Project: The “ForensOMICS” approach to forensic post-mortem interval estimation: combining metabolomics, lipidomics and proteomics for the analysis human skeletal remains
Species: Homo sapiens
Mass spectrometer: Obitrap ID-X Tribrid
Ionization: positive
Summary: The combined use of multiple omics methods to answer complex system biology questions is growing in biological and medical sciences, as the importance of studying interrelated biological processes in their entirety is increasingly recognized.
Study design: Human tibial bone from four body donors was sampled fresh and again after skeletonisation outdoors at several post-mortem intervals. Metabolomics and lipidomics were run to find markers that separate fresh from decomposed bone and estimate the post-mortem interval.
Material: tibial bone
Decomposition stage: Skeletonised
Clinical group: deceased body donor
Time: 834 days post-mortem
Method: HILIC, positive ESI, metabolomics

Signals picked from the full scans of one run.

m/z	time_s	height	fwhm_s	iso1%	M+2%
716.490	146	5.8e4	5	-	-
553.019	146	5.8e4	6	-	-
841.522	146	4.8e4	9	-	-
173.461	147	1.6e5	8	-	-
581.402	147	9.1e4	5	-	-
603.164	147	7.7e4	5	55	-
340.196	148	1.6e5	4	-	-
592.157	148	1.1e5	4	36	-
602.913	148	1.1e5	3	72	-
574.143	148	1.0e5	3	-	-
127.050	148	1.0e5	5	-	-
572.932	148	9.8e4	3	-	-
478.974	148	9.5e4	8	-	-
582.036	148	8.4e4	5	-	-
562.886	148	7.4e4	5	-	-
797.872	148	6.6e4	5	146	-
459.285	148	5.7e4	5	-	-
614.170	148	5.6e4	2	-	-
423.274	148	5.4e4	21	-	-
464.430	148	5.2e4	21	-	-
757.033	148	5.0e4	7	-	-
137.070	148	1.2e5	11	-	-
346.258	148	1.0e5	3	-	-
812.883	148	9.9e4	2	-	-
584.898	148	9.5e4	2	-	-
573.893	148	8.5e4	5	83	-
443.232	148	7.1e4	5	-	-
773.853	148	7.1e4	7	100	-
511.326	148	6.3e4	7	-	-
564.070	148	5.5e4	6	-	-
345.231	148	5.0e4	15	-	-
445.287	148	5.0e4	8	-	-
622.772	148	4.9e4	11	-	-
596.711	148	4.3e4	13	-	-
328.247	148	4.2e4	3	-	-
585.150	149	6.0e4	4	-	-
209.138	149	1.3e5	6	-	-
788.864	149	4.3e4	4	-	-
614.420	149	4.2e4	4	-	-
721.505	150	9.9e4	13	59	-
710.447	150	4.3e4	9	-	-
317.206	151	1.2e5	7	-	-
173.459	151	8.0e4	3	-	-
503.311	151	7.0e4	3	-	-
186.221	151	6.9e4	13	-	-
596.376	151	6.2e4	10	-	-
612.503	151	6.2e4	11	-	-
754.473	151	5.3e4	6	-	-
602.943	151	4.9e4	8	-	-
611.052	151	4.8e4	10	-	-
688.432	151	4.7e4	5	-	-
151.086	151	4.7e4	6	-	-
408.368	151	4.5e4	9	-	-
526.430	152	1.1e5	9	-	-
905.694	152	9.4e4	30	32	-
238.164	152	7.3e4	3	-	-
424.363	152	5.9e4	24	-	-
547.337	152	5.7e4	3	-	-
525.324	152	5.6e4	4	-	-
514.389	152	5.1e4	8	-	-
416.248	152	5.0e4	3	-	-
372.223	152	5.0e4	5	-	-
564.070	152	4.7e4	3	-	-
253.164	154	7.6e4	5	-	-
569.349	154	4.7e4	2	-	-
298.200	154	1.0e5	3	-	-
356.181	154	8.4e4	5	-	-
338.193	154	6.9e4	5	-	-
312.201	154	5.9e4	2	-	-
224.127	155	1.6e5	5	-	-
309.122	155	9.0e4	3	-	-
253.079	155	8.2e4	3	-	-
378.164	155	6.5e4	4	-	-
231.097	156	2.2e5	3	-	-
257.149	156	1.4e5	3	-	-
238.107	156	9.5e4	3	-	-
293.146	156	8.3e4	3	-	-
279.131	156	7.9e4	3	-	-
116.070	156	7.1e4	5	-	-
267.131	156	6.4e4	4	-	-
240.159	156	5.6e4	2	-	-
235.117	156	5.3e4	3	-	-
191.091	156	4.2e4	3	-	-
211.107	156	2.0e5	5	-	-
245.112	156	1.7e5	3	-	-
271.164	156	1.7e5	3	-	-
835.527	156	1.6e5	3	-	-
312.154	156	1.3e5	3	-	-
479.198	156	1.3e5	3	-	-
966.585	156	1.2e5	3	-	-
326.232	156	1.2e5	2	-	-
267.094	156	1.1e5	3	-	-
266.147	156	1.0e5	3	-	-
330.165	156	8.8e4	3	-	-
364.148	156	8.8e4	5	-	-
356.217	156	8.6e4	3	-	-
167.117	156	8.3e4	2	-	-
245.149	156	8.0e4	3	-	-
397.207	156	7.7e4	4	-	-
342.227	156	7.5e4	2	-	-
112.075	156	6.6e4	7	-	-
340.186	156	6.2e4	4	-	-
337.117	156	5.8e4	2	-	-
168.101	156	5.5e4	4	-	-
186.112	156	5.4e4	3	-	-
308.221	156	4.5e4	5	-	-
441.270	156	4.4e4	2	-	-
227.138	157	3.0e5	3	-	-
256.165	157	2.5e5	3	-	-
284.160	157	2.4e5	4	-	-
342.165	157	2.2e5	3	-	-
938.553	157	2.1e5	3	56	-
366.163	157	2.0e5	3	-	-
211.144	157	2.0e5	3	-	-
330.202	157	2.0e5	4	-	-
254.138	157	1.9e5	3	-	-
355.197	157	1.8e5	3	-	-
239.138	157	1.7e5	3	-	-
312.191	157	1.6e5	3	-	-
241.118	157	1.5e5	4	-	-
236.127	157	1.5e5	2	-	-
269.149	157	1.4e5	3	-	-
121.966	157	1.3e5	4	-	-
123.044	157	1.2e5	2	-	-
452.250	157	1.2e5	2	-	-
229.118	157	1.1e5	3	-	-
402.233	157	1.0e5	3	-	-
324.154	157	9.2e4	3	-	-
329.218	157	9.1e4	3	-	-
241.154	157	9.0e4	5	-	-
333.155	157	8.9e4	3	-	-
329.181	157	8.1e4	3	-	-
156.101	157	7.9e4	3	-	-
474.290	157	7.7e4	8	-	-
353.181	157	7.6e4	3	-	-
343.197	157	7.0e4	4	-	-
364.185	157	6.5e4	5	-	-
248.185	157	6.4e4	3	-	-
244.165	157	6.3e4	3	-	-
399.223	157	5.9e4	3	-	-
125.070	157	5.4e4	8	-	-
415.254	157	2.8e5	5	-	-
266.110	157	2.8e5	3	-	-
252.122	157	2.6e5	4	25	-
199.107	157	2.6e5	3	-	-
272.258	157	2.4e5	3	-	-
244.128	157	2.4e5	3	-	-
213.123	157	2.2e5	5	-	-
576.250	157	2.2e5	3	-	-
278.147	157	2.1e5	4	-	-
341.181	157	2.1e5	5	-	-
310.125	157	2.1e5	3	-	-
308.121	157	2.1e5	4	-	-
562.341	157	2.0e5	2	-	-
494.811	157	1.9e5	2	-	-
315.202	157	1.8e5	3	-	-
365.157	157	1.7e5	5	-	-
282.144	157	1.7e5	3	-	-
244.154	157	1.6e5	3	-	-
268.128	157	1.6e5	4	-	-
352.185	157	1.6e5	3	-	-
197.092	157	1.5e5	3	-	-
385.208	157	1.5e5	3	-	-
177.102	157	1.5e5	2	-	-
167.081	157	1.4e5	3	-	-
402.357	157	1.4e5	2	-	-
365.180	157	1.4e5	3	-	-
660.984	157	1.4e5	5	-	-
430.264	157	1.4e5	7	-	-
534.387	157	1.3e5	5	-	-
359.192	157	1.3e5	2	-	-
256.128	157	1.3e5	6	-	-
103.955	157	1.3e5	3	-	-
363.164	157	1.3e5	5	-	-
230.149	157	1.2e5	4	-	-
397.244	157	1.2e5	3	-	-
226.143	157	1.2e5	3	-	-
260.123	157	1.2e5	3	-	-
169.097	157	1.2e5	6	-	-
383.228	157	1.2e5	5	-	-
390.285	157	1.1e5	2	-	-
386.239	157	1.1e5	8	-	-
342.202	157	1.1e5	3	-	-
518.316	157	1.1e5	6	-	-
351.164	157	1.1e5	7	-	-
212.139	157	1.0e5	3	-	-
426.234	157	9.9e4	2	-	-
330.336	157	9.7e4	2	-	-
156.065	157	9.7e4	3	-	-
183.112	157	9.2e4	4	-	-
238.143	157	8.9e4	2	-	-
142.086	157	8.9e4	5	-	-
152.070	157	8.5e4	6	-	-
151.086	157	8.0e4	6	-	-
209.128	157	7.9e4	3	-	-
310.175	157	7.6e4	3	-	-
139.086	157	7.5e4	7	-	-
254.113	157	7.5e4	8	-	-
375.164	157	7.4e4	3	-	-
400.255	157	7.3e4	6	-	-
284.123	157	7.2e4	3	-	-
114.055	157	7.0e4	3	-	-
198.123	157	6.5e4	4	-	-
127.039	157	5.2e4	28	-	-
298.175	158	1.3e5	6	-	-
569.306	158	1.0e5	3	-	-
312.120	158	1.0e5	3	-	-
141.065	158	1.4e5	3	-	-
256.175	159	2.3e5	3	-	-
478.311	159	2.1e5	4	-	-
173.461	159	2.1e5	5	-	-
284.206	159	1.4e5	3	-	-
233.078	159	1.4e5	2	-	-
329.315	159	1.2e5	3	-	-
111.055	159	1.1e5	5	-	-
390.260	159	1.1e5	3	-	-
793.479	159	1.0e5	4	-	-
328.232	159	1.0e5	2	-	-
337.184	159	1.0e5	5	-	-
115.086	159	9.9e4	4	-	-
229.154	159	8.3e4	7	-	-
338.168	159	6.2e4	6	-	-
212.128	159	5.9e4	6	-	-
149.070	159	5.8e4	7	-	-
180.101	159	5.1e4	7	-	-
612.503	159	4.8e4	4	-	-
379.249	159	3.0e5	3	35	-
784.488	159	3.0e5	5	40	-
826.519	159	2.1e5	4	69	-
252.131	159	1.7e5	8	-	-
129.102	159	1.5e5	3	-	-
316.186	159	1.3e5	7	-	-
141.102	159	7.8e4	3	-	-
166.086	159	7.7e4	7	-	-
171.112	159	7.3e4	5	-	-
568.028	159	4.5e4	5	-	-
392.748	160	2.1e5	3	48	-
230.247	160	9.4e4	3	-	-
301.186	160	7.2e4	5	-	-
346.277	160	6.8e4	47	-	-
323.169	160	5.5e4	6	-	-
370.735	161	2.2e5	4	-	-
274.273	161	2.0e5	3	-	-
414.761	161	1.3e5	3	-	-
818.006	161	1.0e5	5	81	-
143.081	161	7.7e4	4	-	-
300.216	161	7.6e4	4	-	-
191.081	161	6.5e4	4	-	-
297.241	161	6.0e4	7	-	-
132.101	161	5.2e4	3	-	-
337.148	161	4.7e4	6	-	-
240.134	161	4.5e4	14	-	-
828.514	161	1.9e5	5	61	-
872.540	161	1.6e5	4	52	-
916.566	161	1.3e5	4	45	-
301.284	161	1.2e5	2	-	-
357.176	161	1.0e5	4	-	-
264.195	161	8.8e4	4	-	-
265.115	161	8.6e4	5	-	-
436.774	161	8.5e4	4	-	-
311.168	161	8.3e4	3	-	-
802.986	161	5.6e4	7	-	-
458.787	161	5.2e4	4	-	-
197.128	162	3.0e5	4	-	-
242.149	162	1.8e5	3	-	-
173.458	162	1.5e5	4	-	-
960.592	162	1.3e5	2	-	-
226.118	162	7.4e4	3	-	-
636.444	162	6.2e4	4	-	-
611.721	162	6.2e4	3	-	-
287.207	162	6.0e4	2	-	-
277.190	162	5.4e4	5	-	-
773.616	162	5.3e4	9	-	-
516.300	162	5.3e4	2	-	-
250.999	162	5.2e4	22	-	-
424.219	162	5.2e4	3	-	-
225.123	162	2.4e5	4	-	-
159.076	162	6.7e4	3	-	-
189.052	162	6.5e4	2	-	-
292.126	162	5.2e4	10	-	-
211.068	163	1.1e5	3	-	-
182.190	163	1.0e5	3	-	-
110.060	163	7.9e4	5	-	-
811.499	163	7.6e4	8	-	-
253.116	163	5.7e4	5	-	-
666.129	163	4.7e4	5	-	-
144.065	164	7.6e4	6	-	-
309.155	164	5.6e4	5	-	-
195.074	164	5.2e4	2	-	-
357.238	164	4.4e4	4	-	-
198.127	165	9.0e4	4	-	-
352.147	165	8.2e4	4	-	-
239.138	165	8.0e4	6	-	-
155.154	165	6.8e4	3	-	-
369.275	165	5.2e4	4	-	-
330.165	165	2.2e5	3	-	-
288.143	165	1.1e5	4	-	-
255.133	165	9.1e4	5	-	-
242.113	165	8.1e4	9	-	-
212.118	165	7.6e4	3	-	-
286.175	165	7.5e4	4	-	-
167.117	165	5.3e4	4	-	-
880.614	165	5.0e4	5	-	-
123.055	166	2.1e5	3	-	-
270.144	166	1.7e5	5	-	-
170.969	166	1.6e5	5	-	-
298.139	166	9.4e4	4	-	-
108.080	166	8.9e4	4	-	-
318.950	166	7.0e4	5	-	-
272.258	166	6.7e4	3	-	-
279.131	166	6.6e4	6	-	-
140.070	166	6.3e4	5	-	-
246.242	166	5.4e4	4	-	-
320.159	166	5.0e4	4	-	-
469.862	166	4.6e4	6	-	-
166.122	166	4.5e4	4	-	-
257.149	166	1.8e5	5	-	-
812.503	166	1.7e5	5	86	-
199.107	166	1.4e5	9	-	-
227.138	166	1.4e5	7	-	-
355.259	166	1.4e5	5	-	-
578.412	166	1.1e5	3	-	-
250.179	166	9.9e4	4	-	-
120.080	166	9.1e4	3	-	-
196.107	166	6.9e4	3	-	-
866.096	166	5.2e4	5	-	-
150.127	166	5.2e4	6	-	-
793.062	166	5.0e4	5	-	-
655.747	166	4.9e4	7	-	-
233.091	166	4.7e4	3	-	-
572.932	166	4.4e4	9	-	-
945.650	166	4.3e4	5	82	-
837.088	166	4.2e4	5	-	-
252.159	167	9.2e4	3	-	-
803.991	167	8.7e4	4	120	-
230.113	167	5.9e4	3	-	-
213.086	167	5.7e4	3	-	-
398.203	167	5.2e4	5	-	-
173.092	168	2.0e5	4	-	-
464.967	168	1.3e5	6	-	-
290.207	168	8.7e4	6	-	-
449.623	168	8.6e4	6	56	-
167.106	168	7.9e4	7	-	-
272.100	168	5.2e4	3	-	-
416.213	168	4.6e4	2	-	-
153.065	168	4.5e4	5	-	-
227.175	168	2.4e5	4	-	-
267.131	168	1.6e5	6	-	-
427.389	168	1.1e5	4	-	-
216.134	168	6.6e4	7	-	-
252.095	168	5.9e4	3	-	-
180.101	168	4.3e4	6	-	-
327.007	169	1.3e5	111	-	-
171.112	169	6.1e4	7	-	-
208.107	169	4.8e4	4	-	-
149.023	169	7.9e4	76	-	-
835.584	170	2.8e5	2	42	-
682.496	170	2.6e5	3	-	-
778.044	170	2.6e5	2	-	-
814.072	170	2.6e5	3	-	-
904.690	170	2.1e5	3	-	-
173.461	170	2.1e5	2	-	-
626.061	170	2.0e5	2	-	-
513.887	170	2.0e5	3	-	-
349.183	170	2.0e5	2	-	-
992.742	170	1.9e5	3	61	-
772.612	170	1.9e5	2	-	-
816.638	170	1.8e5	3	-	-
652.409	170	1.8e5	3	-	-
734.519	170	1.7e5	2	-	-
690.493	170	1.6e5	3	-	-
727.023	170	1.6e5	2	-	-
800.056	170	1.6e5	2	-	-
592.418	170	1.6e5	3	-	-
880.110	170	1.6e5	3	-	-
488.306	170	1.5e5	2	-	-
920.685	170	1.5e5	3	-	-
303.202	170	1.5e5	2	-	-
832.633	170	1.5e5	3	34	-
242.149	170	1.5e5	3	-	-
668.480	170	1.4e5	2	-	-
580.427	170	1.4e5	2	-	-
458.623	170	1.4e5	3	49	-
843.580	170	1.3e5	4	103	-
482.404	170	1.3e5	3	-	-
596.507	170	1.3e5	3	-	-
563.736	170	1.2e5	3	-	-
423.274	170	1.2e5	3	-	-
822.069	170	1.2e5	3	50	-
636.778	170	1.2e5	3	-	-
570.455	170	1.2e5	2	-	-
568.477	170	1.1e5	3	-	-
744.581	170	1.1e5	3	-	-
437.235	170	1.1e5	3	-	-
721.505	170	1.0e5	3	-	-
901.622	170	1.0e5	2	95	-
393.209	170	1.0e5	2	-	-
616.957	170	1.0e5	4	-	-
749.036	170	9.9e4	3	-	-
254.149	170	9.8e4	3	-	-
